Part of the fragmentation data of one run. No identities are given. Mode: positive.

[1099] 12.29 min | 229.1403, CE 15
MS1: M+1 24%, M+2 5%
(147.103 100) / (229.142 87) / (212.242 50) /
(149.081 49) / (148.085 48) / (172.110 30) /
(134.095 29) / (174.106 29) / (158.095 26) /
(174.068 24) / (215.141 23) / (139.884 22) /
(200.971 22) / (188.108 21) / (188.129 20) /
(214.106 20) / (219.845 18) / (111.968 17)

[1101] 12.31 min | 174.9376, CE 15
(136.022 100) / (130.064 68) / (129.046 55) /
(120.080 49) / (118.065 43) / (144.081 43) /
(109.012 36) / (160.097 36) / (131.064 34) /
(117.055 32) / (135.013 32) / (135.092 32) /
(164.041 32)

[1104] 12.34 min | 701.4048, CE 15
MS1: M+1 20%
(701.405 100) / (226.954 8) / (376.076 7) /
(161.901 7) / (460.451 7) / (290.362 6) /
(331.979 6) / (434.315 6) / (414.016 6) /
(448.147 6) / (523.408 6) / (148.989 6) /
(141.081 6) / (655.355 6) / (169.181 6) /
(674.022 6) / (162.896 5) / (369.296 5)

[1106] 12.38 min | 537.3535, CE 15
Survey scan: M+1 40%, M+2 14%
(272.071 100) / (114.895 98) / (537.346 98) /
(281.048 91) / (135.002 82) / (417.044 69) /
(199.096 56) / (410.177 53) / (281.043 52) /
(373.226 49) / (403.219 49) / (265.019 47) /
(261.068 42) / (474.932 42) / (281.077 40) /
(321.262 40) / (532.209 36) / (256.174 33)

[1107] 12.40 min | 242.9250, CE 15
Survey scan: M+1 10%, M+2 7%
(146.085 100) / (218.149 98) / (122.072 89) /
(107.062 87) / (124.088 83) / (199.126 74) /
(133.061 70) / (227.091 63) / (162.102 63) /
(109.077 59) / (120.078 56) / (202.100 50) /
(117.056 48) / (171.091 47) / (160.103 46) /
(183.086 46) / (137.087 41) / (181.072 41)

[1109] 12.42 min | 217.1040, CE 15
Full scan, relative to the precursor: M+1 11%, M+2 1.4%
(197.809 100) / (121.131 75) / (176.113 63) /
(123.040 59) / (142.926 57) / (203.121 57) /
(208.225 57) / (160.100 56) / (175.088 56) /
(160.087 51) / (136.022 48) / (132.079 46) /
(151.807 46) / (156.799 46) / (145.074 41) /
(199.091 38) / (105.044 37) / (110.989 37)

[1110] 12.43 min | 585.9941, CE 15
(122.926 100) / (508.280 97) / (493.374 93) /
(528.806 86) / (429.826 75) / (232.892 72) /
(383.194 65) / (507.809 65) / (579.537 63) /
(215.981 61) / (443.214 61) / (526.372 60) /
(289.302 58) / (527.344 56) / (552.327 56) /
(562.434 56) / (189.040 51) / (242.928 49)

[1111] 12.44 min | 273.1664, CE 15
(217.123 100) / (204.148 92) / (206.138 89) /
(257.114 70) / (273.168 69) / (196.109 62) /
(159.098 60) / (231.136 51) / (148.086 49) /
(124.085 47) / (208.125 47) / (170.084 45) /
(158.097 40) / (202.023 40) / (149.082 38) /
(234.106 38) / (215.127 38) / (146.092 36)

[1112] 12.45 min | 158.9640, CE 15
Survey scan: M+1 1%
(115.054 100) / (147.094 71) / (143.073 69) /
(122.072 60) / (142.065 54) / (106.053 48) /
(157.087 44) / (109.075 40) / (117.055 40) /
(105.070 33) / (127.988 31)

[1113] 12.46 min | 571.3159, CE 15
(507.661 100) / (227.200 72) / (232.900 63) /
(389.974 41) / (546.266 38) / (234.900 37) /
(552.750 32) / (254.923 30) / (378.779 30) /
(539.812 30) / (285.838 28) / (486.158 27) /
(311.293 24) / (511.011 24) / (232.804 21) /
(264.039 21)

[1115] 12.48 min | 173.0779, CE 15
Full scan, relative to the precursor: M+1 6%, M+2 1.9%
(159.091 100) / (143.047 83) / (132.068 72) /
(107.073 67) / (157.089 59) / (141.069 47) /
(143.916 44) / (132.894 42) / (133.077 42) /
(118.062 39) / (144.827 39) / (154.882 39) /
(123.958 39) / (116.877 38) / (132.055 38) /
(149.132 38) / (158.086 38) / (147.134 36)

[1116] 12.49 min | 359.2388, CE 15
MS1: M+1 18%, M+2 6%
(359.238 100) / (290.916 9) / (265.895 6) /
(188.141 6) / (224.031 6) / (270.079 5) /
(230.908 5) / (216.829 5) / (271.133 5) /
(164.812 5) / (200.888 5) / (107.075 4) /
(119.088 3) / (119.075 3) / (313.743 3) /
(199.994 3) / (255.155 3) / (351.706 3)

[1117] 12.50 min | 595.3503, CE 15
(566.659 100) / (566.999 88) / (553.962 82) /
(571.319 79) / (122.924 79) / (566.331 78) /
(277.896 76) / (386.331 57) / (565.988 54) /
(466.764 49) / (595.343 47) / (435.357 45) /
(309.187 41) / (243.121 39) / (133.091 38) /
(495.255 38) / (338.848 37) / (563.729 37)

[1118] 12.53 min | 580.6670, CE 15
(242.927 100) / (268.849 82) / (239.149 78) /
(106.951 64) / (463.898 64) / (551.316 64) /
(346.185 62) / (403.165 60) / (282.286 54) /
(551.329 54) / (242.918 48) / (389.128 48) /
(510.952 48) / (372.150 42) / (553.403 40) /
(551.646 34) / (360.820 32) / (381.289 32)

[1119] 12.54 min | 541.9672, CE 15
(173.100 100) / (278.046 89) / (359.406 82) /
(200.862 75) / (271.029 61) / (371.156 61) /
(208.096 54) / (305.010 54) / (401.208 50)

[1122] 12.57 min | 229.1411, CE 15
(154.065 100) / (173.095 86) / (229.145 86) /
(159.105 75) / (131.061 71) / (143.070 59) /
(136.099 50) / (147.103 50) / (128.999 43) /
(163.954 41) / (179.029 41) / (100.960 38) /
(144.080 38) / (172.134 36) / (146.095 34) /
(190.118 32) / (183.088 27) / (103.051 25)

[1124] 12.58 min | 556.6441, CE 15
(532.951 100) / (478.086 50) / (468.500 49) /
(308.992 34) / (489.269 34) / (195.058 31) /
(505.460 29) / (246.953 28) / (147.119 26) /
(492.049 26) / (517.208 26) / (441.738 24) /
(467.047 24) / (497.172 24) / (183.098 23) /
(218.835 23) / (275.085 23) / (417.120 23)

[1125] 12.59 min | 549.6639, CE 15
(392.118 100) / (142.938 98) / (407.746 88) /
(114.068 67) / (315.950 65) / (511.879 59) /
(296.332 51) / (472.559 51) / (432.334 49) /
(176.990 47) / (516.453 45) / (108.009 43) /
(209.839 43) / (468.089 43) / (180.928 43) /
(522.300 41) / (362.377 39) / (507.177 39)

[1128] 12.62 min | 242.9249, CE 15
(162.088 100) / (188.093 75) / (201.109 74) /
(124.089 52) / (173.122 51) / (206.147 49) /
(173.814 43) / (109.890 32) / (189.050 32) /
(215.913 31) / (148.086 29) / (185.106 29) /
(131.072 28) / (227.141 26) / (119.059 25) /
(172.071 25) / (122.946 22)

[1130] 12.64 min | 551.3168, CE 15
(215.066 100) / (334.777 78) / (522.299 78) /
(209.926 76) / (228.266 71) / (415.154 56) /
(516.727 56) / (442.269 51) / (112.894 47) /
(176.122 44) / (297.336 44) / (384.966 44) /
(114.891 42) / (298.340 42) / (525.066 42) /
(386.213 40) / (475.957 38) / (514.422 38)

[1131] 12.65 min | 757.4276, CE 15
(757.430 100) / (711.412 38) / (207.033 32) /
(647.787 24) / (296.976 21) / (133.870 20) /
(267.001 20) / (426.196 19) / (313.264 18) /
(331.172 18) / (112.897 18) / (494.340 16) /
(573.417 15) / (703.212 15) / (281.046 15) /
(357.148 15) / (436.822 15) / (323.677 14)

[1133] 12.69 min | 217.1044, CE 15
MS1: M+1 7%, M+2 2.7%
(145.976 100) / (118.066 95) / (188.151 87) /
(193.176 87) / (121.075 77) / (169.853 74) /
(132.064 67) / (115.957 67) / (187.887 59) /
(199.089 59) / (102.881 59) / (160.024 58) /
(174.987 56) / (143.871 54) / (183.028 54) /
(208.195 54) / (139.030 51) / (122.113 50)

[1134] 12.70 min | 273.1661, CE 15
(273.166 100) / (225.238 69) / (173.133 54) /
(190.079 54) / (111.090 50) / (172.107 46) /
(153.076 46) / (149.116 44) / (139.906 42) /
(153.924 40) / (265.209 38) / (175.110 37) /
(134.095 35) / (133.076 33) / (214.158 33) /
(262.769 33) / (180.110 31) / (174.198 31)

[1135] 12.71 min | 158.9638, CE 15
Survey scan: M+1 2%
(144.078 100) / (147.077 80) / (116.059 59) /
(115.053 52) / (145.090 52) / (117.957 48) /
(132.067 41) / (146.072 37)

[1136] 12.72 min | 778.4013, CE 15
(778.404 100) / (778.391 24) / (727.938 24) /
(509.696 17) / (735.397 13) / (716.935 12) /
(297.851 12) / (556.703 12) / (651.204 11) /
(679.178 10) / (728.925 10) / (680.642 9) /
(352.799 8) / (558.309 8) / (716.289 8) /
(683.433 8) / (433.139 8) / (482.018 8)

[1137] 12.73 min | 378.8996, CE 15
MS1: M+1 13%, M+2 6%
(150.976 100) / (290.721 77) / (252.178 61) /
(189.050 57) / (311.120 57) / (296.325 52) /
(121.086 44) / (342.060 39) / (186.961 34) /
(194.997 34) / (201.052 34) / (304.097 34) /
(309.328 34) / (298.026 32)

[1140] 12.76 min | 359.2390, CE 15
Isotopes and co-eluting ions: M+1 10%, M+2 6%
(359.239 100) / (225.139 9) / (315.161 9) /
(333.235 8) / (175.018 7) / (324.776 6) /
(172.060 6) / (343.138 6) / (304.060 5) /
(151.096 5) / (329.115 4) / (283.955 4) /
(294.203 4) / (340.012 4) / (326.955 4)

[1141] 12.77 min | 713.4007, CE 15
(713.404 100) / (564.044 68) / (309.107 67) /
(475.109 60) / (512.820 58) / (545.872 57) /
(144.930 51) / (521.159 46) / (321.131 44) /
(670.832 43) / (637.055 39) / (441.107 38) /
(625.152 36) / (692.099 35) / (174.014 33) /
(433.486 33) / (680.848 32) / (164.097 31)

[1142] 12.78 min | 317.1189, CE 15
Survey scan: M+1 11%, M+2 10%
(276.121 100) / (163.034 97) / (261.153 97) /
(153.063 94) / (207.128 91) / (271.122 91) /
(149.103 74) / (151.097 59) / (145.090 56) /
(221.109 50) / (219.272 41)

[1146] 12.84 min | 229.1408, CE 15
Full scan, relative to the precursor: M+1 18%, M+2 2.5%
(229.143 100) / (190.120 60) / (142.064 50) /
(200.145 46) / (158.098 46) / (132.080 45) /
(133.076 42) / (145.079 41) / (173.095 40) /
(153.070 37) / (123.093 32) / (200.108 32) /
(213.112 31) / (216.086 29) / (151.061 28) /
(169.076 28) / (144.083 27) / (117.057 26)

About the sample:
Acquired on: Waters SYNAPT G2-S
